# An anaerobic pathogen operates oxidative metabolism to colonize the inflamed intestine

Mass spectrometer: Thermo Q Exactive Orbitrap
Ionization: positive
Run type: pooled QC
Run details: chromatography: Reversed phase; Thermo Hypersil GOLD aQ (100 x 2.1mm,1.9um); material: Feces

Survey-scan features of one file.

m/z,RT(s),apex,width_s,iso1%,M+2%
350.2075,559,1.6e6,3,16,-
163.1330,560,2.0e6,3,-,-
236.1130,562,2.0e6,2,-,-
118.0862,563,2.0e6,5,-,-
163.1329,563,2.1e6,3,-,-
564.5987,563,1.0e6,3,95,-
83.0609,563,8.7e5,2,-,-
83.0609,565,9.5e5,3,-,-
163.1329,567,2.5e6,3,-,-
385.2122,567,2.5e6,3,23,3
163.1330,568,3.0e6,3,-,-
83.0609,568,9.7e5,4,-,-
180.1595,570,7.8e5,11,10,-
118.0862,570,2.1e6,6,-,-
891.4807,571,9.3e5,2,91,-
594.6564,571,2.7e6,3,97,-
446.2441,571,1.2e6,2,44,-
446.4949,571,1.1e6,2,-,-
366.1547,572,1.1e6,3,20,-
477.2709,572,2.4e6,10,23,-
403.1024,575,1.3e6,4,21,3
181.0860,578,1.0e6,2,11,-
271.0600,579,5.0e6,3,16,1
243.0877,581,2.2e6,3,13,-
465.2345,582,1.1e6,3,24,-
234.1489,583,1.1e6,4,15,-
413.1741,584,6.7e6,3,21,4
118.0862,584,2.0e6,12,-,-
283.1111,584,1.5e6,3,16,4
435.1561,584,2.6e6,3,20,4
83.0609,591,1.0e6,7,-,-
118.0862,591,2.0e6,4,-,-
513.2995,591,2.7e6,4,27,5
484.2806,594,1.6e6,4,30,5
83.0609,594,9.3e5,4,-,-
467.2501,595,1.5e6,3,21,3
311.1464,597,2.0e6,3,15,-
289.1645,597,1.8e6,3,15,-
306.1910,597,1.6e6,3,15,-
83.0609,597,9.1e5,3,-,-
521.8059,598,1.2e6,3,63,-
477.3052,598,3.9e6,3,49,-
534.0546,598,1.1e6,3,4,-
533.8038,598,1.1e6,3,62,-
459.1285,599,1.5e6,3,24,5
587.8286,601,8.7e5,3,60,-
118.0861,601,2.1e6,7,-,-
83.0609,605,1.0e6,9,-,-
586.3124,606,1.2e6,3,97,-
118.0861,606,2.1e6,6,-,-
901.4121,607,9.0e5,3,49,-
689.3721,610,7.8e5,2,117,-
118.0861,611,2.1e6,3,-,-
549.3204,612,1.6e6,3,29,5
83.0609,612,9.7e5,1,-,-
437.1706,614,8.3e5,3,25,-
118.0861,614,2.0e6,2,-,-
234.1488,615,3.2e6,3,15,1
396.1712,615,1.6e6,3,-,-
83.0608,615,1.1e6,3,-,-
519.1133,616,1.4e6,3,26,6
118.0861,617,2.2e6,3,-,-
83.0609,617,1.1e6,9,-,-
324.2168,617,1.2e6,3,20,-
616.8191,621,1.0e6,3,59,-
118.0862,623,2.1e6,3,-,-
659.3690,623,1.0e6,2,98,-
763.3983,625,1.4e6,3,12,-
118.0862,626,2.0e6,1,-,-
267.1202,630,1.5e6,1,-,-
642.2768,630,1.4e6,3,36,-
118.0861,630,2.1e6,4,-,-
83.0609,631,1.0e6,4,-,-
227.1278,632,5.2e6,3,12,1
262.1649,632,3.2e6,3,13,-
245.1383,632,1.3e6,3,14,-
171.1492,632,1.2e6,4,10,-
267.1202,632,3.3e6,3,13,1
351.0167,632,5.1e6,4,16,4
642.8689,632,1.6e6,3,75,-
118.0861,633,2.1e6,4,-,-
83.0609,633,1.1e6,6,-,-
271.0600,635,2.3e6,4,18,-
118.0861,635,2.1e6,1,-,-
788.4299,635,1.1e6,3,40,11
611.2666,636,1.1e6,3,27,7
489.6060,637,8.2e5,3,74,-
532.2939,637,8.8e5,3,29,5
260.1493,639,1.7e6,3,12,-
83.0609,639,1.0e6,4,-,-
349.1792,643,1.7e6,3,14,5
255.0652,643,8.9e5,3,16,-
118.0862,645,2.1e6,12,-,-
83.0609,646,1.0e6,4,-,-
724.3733,647,2.7e6,3,53,-
724.1225,647,2.1e6,3,120,-
965.1608,647,1.7e6,3,143,-
740.6547,647,9.2e5,3,51,-
740.9053,647,8.7e5,3,4,-
83.0609,648,1.2e6,2,-,-
